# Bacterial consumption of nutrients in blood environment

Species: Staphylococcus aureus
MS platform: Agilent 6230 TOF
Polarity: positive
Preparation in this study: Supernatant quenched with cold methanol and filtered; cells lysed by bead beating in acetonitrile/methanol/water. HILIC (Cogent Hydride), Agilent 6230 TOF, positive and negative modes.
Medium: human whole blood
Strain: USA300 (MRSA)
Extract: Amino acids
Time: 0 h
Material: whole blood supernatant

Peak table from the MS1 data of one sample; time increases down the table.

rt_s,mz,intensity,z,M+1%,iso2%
901,293.146,1.9e4,-,-,-
901,263.173,9.4e3,-,-,-
901,280.173,8.6e3,-,-,-
902,383.152,2.4e4,-,-,-
902,217.047,1.4e4,-,-,-
902,281.157,1.1e4,-,-,-
902,246.123,1.0e4,-,-,-
902,172.087,8.4e3,-,-,-
903,249.105,1.3e4,-,-,-
903,310.059,1.1e4,-,-,-
903,351.183,8.3e3,-,-,-
905,203.063,1.6e4,-,-,-
905,112.552,1.3e4,-,-,-
905,254.110,8.2e3,-,-,-
906,249.185,1.4e4,-,-,-
906,159.002,1.0e4,-,-,-
906,323.178,8.2e3,-,-,-
907,285.103,1.1e4,-,-,-
908,266.148,8.8e3,-,-,-
908,276.082,7.9e3,-,-,-
908,191.065,7.7e3,-,-,-
909,237.111,2.7e4,-,-,-
909,293.149,2.1e4,-,-,-
909,295.206,1.9e4,-,-,-
909,250.108,1.1e4,-,-,-
909,149.578,9.6e3,-,-,-
912,263.168,1.1e4,-,-,-
912,315.030,8.2e3,-,-,-
913,246.069,1.4e4,-,-,-
913,233.089,1.2e4,-,-,-
913,307.143,9.1e3,-,-,-
916,241.103,3.0e4,-,-,-
916,235.125,1.6e4,-,-,-
916,159.000,1.0e4,-,-,-
916,200.031,9.7e3,-,-,-
916,262.095,8.9e3,-,-,-
917,249.107,1.5e4,-,-,-
917,84.995,1.4e4,-,-,-
917,142.078,7.9e3,-,-,-
919,251.176,8.5e3,-,-,-
920,153.074,9.5e3,-,-,-
920,307.138,9.0e3,-,-,-
921,171.092,1.6e4,-,-,-
921,309.143,1.0e4,-,-,-
921,266.148,9.5e3,-,-,-
922,238.116,1.0e4,-,-,-
923,277.146,9.6e3,-,-,-
924,223.096,1.5e4,-,-,-
924,281.158,1.1e4,-,-,-
924,262.099,9.7e3,-,-,-
925,285.106,1.0e4,-,-,-
925,192.063,9.9e3,-,-,-
926,271.103,1.6e4,-,-,-
927,221.116,3.2e4,-,-,-
927,228.098,2.2e4,-,-,-
927,233.090,1.1e4,-,-,-
927,172.088,8.8e3,-,-,-
927,153.075,8.5e3,-,-,-
928,322.191,1.8e4,-,-,-
928,191.065,8.1e3,-,-,-
930,249.103,1.3e4,-,-,-
931,233.082,1.2e4,-,-,-
933,305.130,9.2e3,-,-,-
933,142.080,7.9e3,-,-,-
934,193.089,2.3e4,-,-,-
936,222.107,9.8e3,-,-,-
939,249.098,1.2e4,-,-,-
939,276.084,7.9e3,-,-,-
940,232.103,1.2e4,-,-,-
941,127.068,3.3e4,-,-,-
941,310.059,1.2e4,-,-,-
941,273.079,8.5e3,-,-,-
941,276.080,8.2e3,-,-,-
942,182.101,2.3e4,-,-,-
942,223.092,1.5e4,-,-,-
942,200.029,1.4e4,-,-,-
942,176.042,1.1e4,-,-,-
942,293.043,8.5e3,-,-,-
942,150.569,8.0e3,-,-,-
943,127.032,4.5e4,-,-,-
943,262.098,1.4e4,-,-,-
943,285.097,1.1e4,-,-,-
944,221.067,1.6e4,-,-,-
944,237.103,1.5e4,-,-,-
944,192.061,1.1e4,-,-,-
944,192.097,7.8e3,-,-,-
945,228.097,3.1e4,-,-,-
945,205.053,1.6e4,-,-,-
945,112.551,1.5e4,-,-,-
945,235.084,1.1e4,-,-,-
945,149.579,1.1e4,-,-,-
945,272.966,1.0e4,-,-,-
946,241.103,3.7e4,-,-,-
946,203.061,2.2e4,-,-,-
946,74.527,1.7e4,-,-,-
946,248.091,1.5e4,-,-,-
946,175.027,1.3e4,-,-,-
946,232.101,1.2e4,-,-,-
946,327.076,1.1e4,-,-,-
946,216.076,9.8e3,-,-,-
947,246.122,1.3e4,-,-,-
947,249.095,1.2e4,-,-,-
947,315.028,1.1e4,-,-,-
947,104.057,8.6e3,-,-,-
948,302.970,1.1e4,-,-,-
948,142.073,1.0e4,-,-,-
948,189.060,8.2e3,-,-,-
949,250.104,1.0e4,-,-,-
949,142.076,9.5e3,-,-,-
949,362.980,8.3e3,-,-,-
949,319.140,8.2e3,-,-,-
950,262.092,1.1e4,-,-,-
950,172.084,9.6e3,-,-,-
950,113.045,8.7e3,-,-,-
951,219.059,9.6e3,-,-,-
951,273.076,9.5e3,-,-,-
951,276.081,8.3e3,-,-,-
952,272.090,1.1e4,-,-,-
952,115.552,8.4e3,-,-,-
953,203.062,1.9e4,-,-,-
953,271.098,1.7e4,-,-,-
953,279.090,1.3e4,-,-,-
953,175.030,1.1e4,-,-,-
954,229.115,2.2e4,-,-,-
955,145.008,7.9e3,-,-,-
956,303.093,1.6e4,-,-,-
957,394.993,8.5e3,-,-,-
959,293.106,1.9e4,-,-,-
959,307.121,1.1e4,-,-,-
960,134.084,2.2e4,-,-,-
960,112.551,1.4e4,-,-,-
960,273.072,9.4e3,-,-,-
960,216.073,8.6e3,-,-,-
961,219.138,7.9e3,-,-,-
962,182.104,2.4e4,-,-,-
962,159.006,2.3e4,-,-,-
962,233.111,1.2e4,-,-,-
962,252.991,9.0e3,-,-,-
963,352.963,7.7e3,-,-,-
964,149.579,1.2e4,-,-,-
964,337.050,1.1e4,-,-,-
964,315.025,9.5e3,-,-,-
965,248.084,1.4e4,-,-,-
965,222.109,1.2e4,-,-,-
966,203.060,1.9e4,-,-,-
967,276.085,8.3e3,-,-,-
968,321.027,8.7e3,-,-,-
969,182.101,2.2e4,-,-,-
969,305.113,1.2e4,-,-,-
970,236.088,9.9e3,-,-,-
971,322.185,1.8e4,-,-,-
971,200.022,1.6e4,-,-,-
972,199.016,3.3e4,-,-,-
972,287.089,1.3e4,-,-,-
972,189.058,7.9e3,-,-,-
973,337.054,1.2e4,-,-,-
973,277.098,8.3e3,-,-,-
974,76.036,2.0e4,-,-,-
974,196.091,1.4e4,-,-,-
974,291.094,1.2e4,-,-,-
974,272.093,9.8e3,-,-,-
974,209.184,8.2e3,-,-,-
976,262.087,1.2e4,-,-,-
978,182.103,2.4e4,-,-,-
978,352.955,8.0e3,-,-,-
979,221.111,2.4e4,-,-,-
979,285.103,1.1e4,-,-,-
979,399.246,8.2e3,-,-,-
979,413.227,8.1e3,-,-,-
980,223.093,1.5e4,-,-,-
980,108.106,9.2e3,-,-,-
981,188.058,1.5e4,-,-,-
981,175.028,1.0e4,-,-,-
982,249.087,9.7e3,-,-,-
984,203.059,1.8e4,-,-,-
984,233.072,1.6e4,-,-,-
985,241.096,3.6e4,-,-,-
985,313.996,1.1e4,-,-,-
985,172.083,9.2e3,-,-,-
986,271.110,2.6e4,-,-,-
986,337.052,1.1e4,-,-,-
986,249.092,9.6e3,-,-,-
986,276.086,8.5e3,-,-,-
987,179.541,1.1e4,-,-,-
987,232.099,1.0e4,-,-,-
988,221.116,2.5e4,-,-,-
988,170.075,1.3e4,-,-,-
988,221.067,1.2e4,-,-,-
988,142.073,1.0e4,-,-,-
988,273.079,9.5e3,-,-,-
988,113.050,7.7e3,-,-,-
989,199.075,9.4e3,-,-,-
989,204.025,7.9e3,-,-,-
991,321.026,7.9e3,-,-,-
992,251.110,9.9e3,-,-,-
994,182.102,2.4e4,-,-,-
994,200.006,1.7e4,-,-,-
994,200.051,1.4e4,-,-,-
994,262.087,1.1e4,-,-,-
994,216.081,8.5e3,-,-,-
